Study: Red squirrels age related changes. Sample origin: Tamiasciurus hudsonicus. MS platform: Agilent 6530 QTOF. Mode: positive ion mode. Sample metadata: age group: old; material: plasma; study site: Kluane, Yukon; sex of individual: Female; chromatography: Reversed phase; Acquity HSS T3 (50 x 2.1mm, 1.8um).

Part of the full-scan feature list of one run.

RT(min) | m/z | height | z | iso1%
6.47 | 300.181 | 8.2e3 | - | -
6.47 | 113.027 | 5.4e3 | - | -
6.50 | 160.134 | 1.5e4 | 1 | 11
6.51 | 385.128 | 6.1e3 | - | -
6.51 | 171.100 | 4.0e3 | - | -
6.51 | 114.128 | 3.9e3 | - | -
6.52 | 380.171 | 3.9e3 | 1 | 31
6.56 | 187.097 | 3.7e3 | - | -
6.59 | 388.220 | 3.8e3 | 2 | 46
6.61 | 233.093 | 5.2e3 | - | -
6.61 | 273.086 | 5.2e3 | - | -
6.66 | 260.152 | 8.5e3 | - | -
6.66 | 88.040 | 8.7e3 | 1 | 6
6.67 | 107.049 | 8.3e3 | 1 | 6
6.67 | 207.066 | 3.3e3 | - | -
6.68 | 189.055 | 5.5e3 | - | -
6.68 | 149.060 | 3.7e3 | 1 | 16
6.70 | 190.090 | 4.1e3 | - | -
6.71 | 225.083 | 3.4e3 | - | -
6.73 | 208.134 | 1.2e4 | - | -
6.74 | 311.131 | 3.2e3 | - | -
6.75 | 369.132 | 9.0e3 | 1 | 25
6.75 | 329.140 | 7.2e3 | 1 | 22
6.75 | 364.176 | 5.5e3 | 1 | 27
6.75 | 283.133 | 3.6e3 | 1 | 26
6.79 | 400.211 | 5.8e3 | 1 | 25
6.80 | 139.112 | 1.2e4 | 1 | 11
6.81 | 216.160 | 7.3e3 | 1 | 16
6.84 | 258.171 | 9.7e3 | - | -
6.84 | 446.230 | 4.1e3 | 1 | 37
6.90 | 270.170 | 4.2e3 | - | -
6.91 | 183.064 | 8.0e3 | - | -
6.91 | 143.069 | 3.4e3 | - | -
6.91 | 126.976 | 3.7e3 | - | -
6.93 | 238.144 | 8.9e3 | - | -
6.95 | 302.208 | 9.9e3 | 1 | 19
6.97 | 398.211 | 3.9e3 | - | -
6.97 | 185.085 | 3.5e3 | - | -
6.98 | 225.075 | 1.1e4 | - | -
6.98 | 174.113 | 6.0e3 | - | -
6.98 | 255.128 | 5.9e3 | 1 | 18
6.98 | 203.091 | 4.1e3 | - | -
6.98 | 184.605 | 3.6e3 | - | -
6.98 | 453.247 | 3.2e3 | 2 | 56
6.99 | 196.095 | 7.7e3 | - | -
6.99 | 275.167 | 3.6e3 | - | -
7.00 | 128.107 | 4.2e3 | - | -
7.02 | 194.082 | 4.0e3 | - | -
7.03 | 216.064 | 6.5e3 | - | -
7.03 | 197.083 | 4.2e3 | - | -
7.10 | 184.098 | 4.1e3 | - | -
7.12 | 215.135 | 4.4e3 | - | -
7.13 | 300.181 | 3.6e3 | 1 | 26
7.16 | 327.202 | 7.0e3 | 1 | 19
7.16 | 344.228 | 6.8e3 | 1 | 16
7.18 | 270.170 | 4.2e3 | - | -
7.19 | 297.139 | 9.6e3 | 1 | 20
7.21 | 241.101 | 1.5e4 | - | -
7.30 | 179.594 | 3.3e3 | 2 | 29
7.33 | 132.102 | 7.3e3 | - | -
7.34 | 128.107 | 1.2e4 | - | -
7.34 | 86.097 | 3.6e3 | - | -
7.35 | 102.055 | 3.6e3 | - | -
7.36 | 156.102 | 8.0e3 | - | -
7.37 | 270.171 | 5.6e3 | - | -
7.44 | 215.125 | 6.1e3 | - | -
7.46 | 128.071 | 1.8e4 | - | -
7.46 | 264.158 | 5.2e3 | - | -
7.46 | 220.059 | 5.0e3 | - | -
7.51 | 347.125 | 6.0e3 | - | -
7.56 | 284.141 | 3.9e3 | - | -
7.56 | 283.134 | 1.6e4 | 1 | 24
7.56 | 329.140 | 1.1e4 | - | -
7.56 | 311.130 | 7.2e3 | - | -
7.57 | 206.082 | 7.4e3 | - | -
7.57 | 228.065 | 4.2e3 | - | -
7.61 | 208.097 | 3.5e3 | - | -
7.62 | 186.113 | 4.5e3 | - | -
7.63 | 192.067 | 5.0e3 | - | -
7.76 | 377.147 | 5.4e3 | 1 | 26
7.76 | 314.196 | 4.4e3 | 1 | 23
7.81 | 181.085 | 3.8e3 | - | -
7.81 | 147.058 | 1.4e4 | 1 | 15
7.81 | 146.061 | 7.9e3 | - | -
7.87 | 210.110 | 6.5e3 | 1 | 19
7.88 | 208.097 | 1.4e4 | - | -
7.88 | 230.083 | 9.9e3 | - | -
7.88 | 170.117 | 6.5e3 | - | -
7.88 | 188.129 | 3.7e3 | - | -
7.88 | 166.087 | 3.5e3 | - | -
7.90 | 239.091 | 5.2e3 | - | -
7.90 | 186.112 | 4.9e3 | - | -
7.91 | 227.091 | 4.9e3 | 1 | 19
7.92 | 169.086 | 1.8e4 | - | -
7.92 | 242.109 | 8.7e3 | 1 | 14
7.97 | 412.210 | 4.8e3 | 1 | 21
8.02 | 183.063 | 7.2e3 | 1 | 11
8.02 | 129.054 | 3.8e3 | - | -
8.07 | 388.246 | 7.7e3 | - | -
8.07 | 347.125 | 1.1e4 | 1 | 21
8.07 | 371.226 | 7.8e3 | - | -
8.07 | 128.107 | 3.4e3 | - | -
8.08 | 369.110 | 3.2e3 | - | -
8.09 | 414.104 | 5.3e3 | - | -
8.12 | 247.109 | 1.8e4 | 1 | 19
8.12 | 269.092 | 9.4e3 | 1 | 20
8.18 | 186.112 | 5.6e3 | - | -
8.31 | 523.180 | 6.4e3 | 1 | 31
8.31 | 158.044 | 5.8e3 | - | -
8.31 | 159.042 | 3.4e3 | - | -
8.32 | 223.106 | 3.2e3 | - | -
8.37 | 185.114 | 3.7e3 | - | -
8.37 | 299.131 | 1.0e4 | 2 | 33
8.38 | 344.208 | 4.4e3 | 1 | 22
8.42 | 388.191 | 7.4e3 | - | -
8.43 | 428.206 | 1.2e4 | 1 | 23
8.46 | 370.180 | 1.3e4 | 1 | 24
8.46 | 252.160 | 1.3e4 | - | -
8.46 | 171.102 | 4.1e3 | - | -
8.47 | 175.097 | 6.3e3 | - | -
8.47 | 127.540 | 3.4e3 | - | -
8.49 | 408.160 | 3.5e3 | 1 | 33
8.56 | 610.798 | 1.3e4 | 2 | 69
8.57 | 611.298 | 8.9e3 | 1 | 14
8.57 | 414.104 | 3.4e3 | - | -
8.59 | 176.071 | 9.9e3 | - | -
8.62 | 413.213 | 8.0e3 | - | -
8.62 | 314.196 | 7.5e3 | - | -
8.63 | 466.218 | 9.6e3 | - | -
8.63 | 183.069 | 4.9e3 | - | -
8.64 | 414.208 | 5.6e3 | - | -
8.64 | 213.565 | 3.6e3 | - | -
8.65 | 234.079 | 8.7e3 | 2 | 29
8.66 | 271.085 | 9.4e3 | - | -
8.66 | 301.145 | 7.3e3 | - | -
8.66 | 255.124 | 3.7e3 | - | -
8.67 | 299.165 | 1.2e4 | - | -
8.67 | 297.147 | 8.5e3 | 1 | 22
8.67 | 141.091 | 8.3e3 | - | -
8.67 | 385.108 | 7.5e3 | 1 | 24
8.67 | 386.636 | 7.1e3 | 2 | 60
8.67 | 347.151 | 6.5e3 | - | -
8.67 | 237.127 | 5.3e3 | 1 | 22
8.67 | 885.333 | 5.2e3 | 2 | 111
8.67 | 221.132 | 4.8e3 | 1 | 21
8.67 | 447.075 | 3.8e3 | - | -
8.67 | 366.127 | 1.7e4 | 2 | 44
8.67 | 747.210 | 4.6e3 | 1 | 45
8.67 | 675.280 | 3.3e3 | - | -
8.68 | 539.194 | 1.8e4 | 2 | 68
8.68 | 737.254 | 4.6e3 | 1 | 43
8.68 | 81.070 | 3.7e3 | - | -
8.69 | 182.565 | 1.8e4 | 2 | 24
8.69 | 203.079 | 5.0e3 | - | -
8.69 | 431.106 | 4.8e3 | - | -
8.70 | 181.084 | 1.0e4 | - | -
8.71 | 212.090 | 1.3e4 | - | -
8.71 | 427.092 | 7.5e3 | 1 | 24
8.71 | 773.231 | 3.6e3 | - | -
8.73 | 213.109 | 5.8e3 | - | -
8.73 | 211.095 | 4.9e3 | - | -
8.77 | 228.065 | 4.7e3 | - | -
8.77 | 206.083 | 4.0e3 | - | -
8.77 | 131.051 | 3.9e3 | - | -
8.82 | 313.111 | 6.6e3 | 1 | 25
8.82 | 335.091 | 5.0e3 | - | -
8.87 | 432.281 | 7.3e3 | 1 | 27
8.87 | 415.253 | 6.4e3 | 1 | 23
8.87 | 437.236 | 2.0e4 | 1 | 22
8.91 | 241.106 | 4.8e3 | - | -
9.01 | 260.151 | 3.7e3 | - | -
9.02 | 260.148 | 4.2e3 | - | -
9.07 | 143.107 | 8.6e3 | 1 | 14
9.07 | 285.148 | 1.8e4 | - | -
9.07 | 183.099 | 1.1e4 | 1 | 11
9.07 | 125.097 | 8.5e3 | - | -
9.07 | 235.089 | 6.7e3 | - | -
9.07 | 719.305 | 5.0e3 | 1 | 45
9.07 | 349.165 | 3.5e3 | 1 | 34
9.07 | 97.101 | 3.4e3 | - | -
9.08 | 366.192 | 1.5e4 | 1 | 25
9.08 | 241.157 | 7.6e3 | - | -
9.08 | 242.142 | 6.6e3 | - | -
9.08 | 286.156 | 4.8e3 | 1 | 22
9.10 | 267.168 | 3.9e3 | - | -
9.12 | 340.211 | 6.0e3 | - | -
9.18 | 192.066 | 3.6e3 | - | -
9.20 | 269.121 | 4.1e3 | - | -
9.21 | 197.114 | 4.4e3 | - | -
9.21 | 217.159 | 4.1e3 | - | -
9.22 | 216.160 | 1.8e4 | - | -
9.23 | 224.129 | 4.3e3 | - | -
9.30 | 126.980 | 4.1e3 | - | -
9.37 | 375.193 | 5.6e3 | - | -
9.37 | 193.085 | 3.7e3 | - | -
9.38 | 424.210 | 7.5e3 | 1 | 28
9.38 | 239.093 | 6.4e3 | - | -
9.43 | 264.127 | 5.7e3 | - | -
9.44 | 212.093 | 1.3e4 | - | -
9.57 | 308.186 | 1.5e4 | 1 | 19
9.57 | 481.263 | 1.8e4 | 1 | 23
9.57 | 476.307 | 6.9e3 | 1 | 26
9.57 | 459.282 | 5.3e3 | 1 | 26
9.60 | 298.201 | 4.3e3 | - | -
9.62 | 181.084 | 4.1e3 | - | -
9.62 | 276.127 | 4.6e3 | 1 | 31
9.62 | 267.165 | 3.3e3 | - | -
9.67 | 211.097 | 3.6e3 | - | -
9.68 | 795.872 | 1.9e4 | 2 | 84
9.68 | 538.246 | 4.9e3 | 3 | 95
9.68 | 530.917 | 4.1e3 | 3 | 89
9.73 | 130.086 | 3.5e3 | - | -
9.73 | 504.560 | 3.3e3 | 3 | 77
9.77 | 213.110 | 5.0e3 | - | -
9.77 | 232.096 | 3.2e3 | 1 | 22
9.81 | 215.139 | 6.0e3 | - | -
9.81 | 223.096 | 5.1e3 | - | -
9.82 | 253.115 | 4.7e3 | - | -
9.83 | 269.149 | 5.1e3 | - | -
9.85 | 143.960 | 3.2e3 | - | -
9.86 | 325.128 | 4.3e3 | - | -
9.87 | 241.107 | 3.3e3 | - | -
9.92 | 195.101 | 5.0e3 | - | -
9.92 | 197.118 | 3.4e3 | - | -
9.95 | 372.197 | 7.0e3 | 1 | 23
9.96 | 284.186 | 1.0e4 | - | -
9.96 | 262.070 | 4.1e3 | - | -
9.97 | 212.129 | 6.5e3 | 1 | 23
9.97 | 240.088 | 3.3e3 | - | -
10.02 | 324.193 | 5.4e3 | - | -
10.03 | 200.129 | 8.2e3 | - | -
10.03 | 222.111 | 5.2e3 | - | -
10.07 | 199.130 | 7.2e3 | - | -
10.13 | 267.122 | 8.6e3 | 1 | 18
10.15 | 281.186 | 3.8e3 | - | -
10.15 | 277.106 | 3.7e3 | - | -
10.16 | 337.213 | 9.8e3 | 1 | 26
10.20 | 213.112 | 5.7e3 | - | -
10.21 | 503.307 | 4.7e3 | - | -
10.22 | 525.290 | 1.3e4 | 1 | 28
10.22 | 520.334 | 6.1e3 | 1 | 30
10.23 | 163.133 | 1.1e4 | 1 | 13
10.25 | 107.070 | 3.4e3 | - | -
10.26 | 297.181 | 4.0e3 | - | -
10.27 | 211.096 | 6.1e3 | 1 | 16
10.27 | 197.081 | 5.9e3 | - | -
10.27 | 220.137 | 4.7e3 | - | -
10.31 | 195.101 | 1.2e4 | 1 | 12
10.33 | 269.184 | 3.4e3 | - | -
10.35 | 375.192 | 7.1e3 | 1 | 25
10.37 | 630.812 | 5.5e3 | 2 | 70
10.38 | 229.141 | 1.9e4 | 1 | 12
10.38 | 207.158 | 5.5e3 | 1 | 15
10.39 | 283.201 | 8.6e3 | - | -
10.43 | 139.112 | 7.4e3 | - | -
10.44 | 197.115 | 5.1e3 | - | -
10.53 | 229.141 | 1.6e4 | - | -
10.53 | 207.156 | 4.7e3 | - | -
10.57 | 285.144 | 4.3e3 | - | -
10.58 | 262.070 | 7.2e3 | - | -
10.58 | 240.089 | 5.7e3 | - | -
10.58 | 222.078 | 4.4e3 | - | -
10.61 | 190.087 | 7.0e3 | 1 | 20
10.63 | 216.159 | 7.1e3 | - | -
10.64 | 276.164 | 6.9e3 | - | -
10.73 | 142.966 | 3.7e3 | - | -
10.77 | 281.186 | 1.8e4 | 1 | 21
10.78 | 337.212 | 1.2e4 | 1 | 25
10.78 | 564.360 | 3.8e3 | 1 | 30
10.78 | 547.334 | 3.3e3 | 1 | 30
10.79 | 569.315 | 9.0e3 | 1 | 29
10.82 | 233.080 | 7.2e3 | - | -
10.82 | 179.105 | 6.1e3 | - | -
10.82 | 285.096 | 4.2e3 | 1 | 25
10.82 | 269.138 | 3.5e3 | - | -
10.82 | 184.992 | 3.3e3 | - | -
10.83 | 171.148 | 3.2e3 | - | -
10.87 | 337.129 | 7.2e3 | 1 | 26
10.87 | 315.147 | 6.9e3 | - | -
10.88 | 247.095 | 6.6e3 | - | -
10.88 | 169.122 | 3.8e3 | - | -
10.95 | 189.112 | 1.5e4 | 1 | 14
10.95 | 134.547 | 1.1e4 | - | -
10.95 | 415.166 | 7.6e3 | 1 | 23
10.95 | 284.059 | 7.3e3 | - | -
10.95 | 421.183 | 6.1e3 | 1 | 21
10.95 | 233.077 | 5.4e3 | - | -
10.95 | 97.102 | 5.2e3 | 1 | 12
10.95 | 603.268 | 5.2e3 | 1 | 32
10.95 | 283.051 | 4.0e3 | - | -
10.96 | 125.096 | 1.3e4 | - | -
10.96 | 206.139 | 8.5e3 | - | -
10.96 | 227.061 | 8.1e3 | 1 | 16
10.96 | 268.088 | 4.7e3 | - | -
10.96 | 203.128 | 4.3e3 | - | -
10.96 | 125.542 | 3.6e3 | - | -
10.96 | 153.092 | 3.4e3 | - | -
10.96 | 245.097 | 3.3e3 | - | -
11.09 | 244.155 | 8.2e3 | - | -
11.11 | 255.122 | 4.2e3 | - | -
11.12 | 297.181 | 6.2e3 | - | -
11.12 | 197.117 | 3.5e3 | - | -
11.13 | 255.124 | 3.6e3 | - | -
11.13 | 251.126 | 1.2e4 | 1 | 18
11.13 | 201.112 | 9.0e3 | 1 | 15
11.14 | 253.142 | 4.7e3 | 1 | 18
11.14 | 281.185 | 4.6e3 | - | -
11.15 | 224.103 | 3.3e3 | - | -
11.16 | 180.066 | 4.2e3 | - | -
11.17 | 184.994 | 3.3e3 | - | -
11.18 | 288.193 | 5.0e3 | - | -
11.24 | 151.051 | 3.9e3 | - | -
11.24 | 228.131 | 3.4e3 | - | -
11.25 | 209.097 | 1.2e4 | - | -
11.27 | 283.202 | 4.3e3 | - | -
11.28 | 195.100 | 1.8e4 | 1 | 12
11.28 | 109.102 | 4.6e3 | 1 | 15
11.28 | 172.133 | 3.6e3 | - | -
11.29 | 155.107 | 1.3e4 | 1 | 12
11.29 | 504.254 | 4.8e3 | - | -
11.30 | 228.129 | 3.2e3 | - | -
11.31 | 318.170 | 3.9e3 | 2 | 29
11.32 | 163.040 | 9.9e3 | 1 | 9
11.32 | 613.342 | 3.9e3 | 1 | 38
11.34 | 302.197 | 1.4e4 | 1 | 22
11.37 | 253.142 | 4.0e3 | - | -
11.37 | 251.126 | 3.9e3 | 1 | 21
11.38 | 253.140 | 3.6e3 | - | -
11.39 | 438.224 | 4.8e3 | - | -
11.41 | 249.112 | 4.5e3 | - | -
11.43 | 422.212 | 3.4e3 | 1 | 37
11.43 | 284.151 | 5.3e3 | - | -
11.44 | 316.177 | 3.8e3 | - | -
11.47 | 209.117 | 5.6e3 | - | -
11.50 | 267.169 | 7.8e3 | - | -
11.50 | 229.141 | 5.0e3 | - | -
11.50 | 480.237 | 4.4e3 | 1 | 25
11.55 | 288.192 | 3.7e3 | - | -
11.56 | 358.223 | 5.3e3 | 1 | 32
11.56 | 243.057 | 3.4e3 | - | -
11.58 | 197.115 | 1.3e4 | 1 | 14
11.58 | 139.112 | 1.1e4 | 1 | 11
11.58 | 157.122 | 1.2e4 | 1 | 11
11.73 | 211.097 | 1.0e4 | - | -
11.73 | 267.124 | 8.1e3 | - | -
11.73 | 171.102 | 4.5e3 | - | -
11.76 | 281.185 | 1.1e4 | - | -
11.79 | 340.179 | 4.1e3 | - | -
11.79 | 329.186 | 3.3e3 | 2 | 23
11.82 | 337.203 | 3.3e3 | 1 | 33
11.83 | 281.138 | 3.9e3 | - | -
11.86 | 191.088 | 7.4e3 | 1 | 17
11.87 | 213.070 | 4.1e3 | - | -
11.87 | 190.087 | 3.8e3 | - | -
11.89 | 281.141 | 4.0e3 | - | -
11.92 | 183.101 | 5.2e3 | - | -
11.92 | 151.111 | 3.7e3 | 1 | 15
11.95 | 251.128 | 3.6e3 | - | -
11.95 | 226.142 | 3.3e3 | - | -
11.97 | 130.086 | 5.6e3 | - | -
11.98 | 211.132 | 4.2e3 | - | -
12.02 | 297.166 | 3.7e3 | - | -
12.03 | 383.124 | 7.8e3 | 1 | 21
12.05 | 390.206 | 4.4e3 | 2 | 42
12.08 | 408.166 | 1.3e4 | 1 | 26
12.08 | 207.099 | 6.5e3 | - | -
12.08 | 215.047 | 3.3e3 | 2 | 25
12.10 | 167.112 | 3.5e3 | - | -
12.12 | 227.126 | 1.6e4 | 1 | 14
12.12 | 173.117 | 4.8e3 | 1 | 14
12.13 | 195.101 | 6.4e3 | 1 | 12
12.14 | 274.156 | 5.4e3 | - | -
12.14 | 141.091 | 4.5e3 | - | -
12.20 | 310.201 | 5.1e3 | - | -
12.23 | 247.131 | 3.5e3 | - | -
12.23 | 362.194 | 3.5e3 | 2 | 31
12.28 | 253.142 | 3.2e3 | - | -
12.29 | 209.116 | 1.1e4 | 1 | 14
12.31 | 249.113 | 8.7e3 | 1 | 16
12.31 | 151.076 | 7.9e3 | - | -
12.32 | 230.175 | 4.7e3 | - | -
12.33 | 223.096 | 7.8e3 | - | -
12.36 | 348.715 | 3.2e3 | - | -
12.38 | 197.116 | 1.1e4 | - | -
12.39 | 208.097 | 7.1e3 | - | -
12.40 | 208.099 | 7.5e3 | - | -
12.41 | 281.139 | 4.8e3 | - | -
12.43 | 297.160 | 3.2e3 | - | -
12.44 | 319.117 | 4.4e3 | 1 | 21
12.45 | 237.112 | 5.5e3 | - | -
12.45 | 143.960 | 4.8e3 | - | -
12.45 | 238.142 | 4.2e3 | - | -
12.46 | 195.101 | 1.2e4 | - | -
12.46 | 155.107 | 7.2e3 | 1 | 17
12.46 | 188.165 | 3.7e3 | - | -
12.46 | 198.147 | 3.5e3 | - | -
12.48 | 390.206 | 7.9e3 | 2 | 38
12.53 | 340.210 | 3.5e3 | - | -
12.54 | 214.144 | 4.1e3 | - | -
12.63 | 267.136 | 3.8e3 | - | -
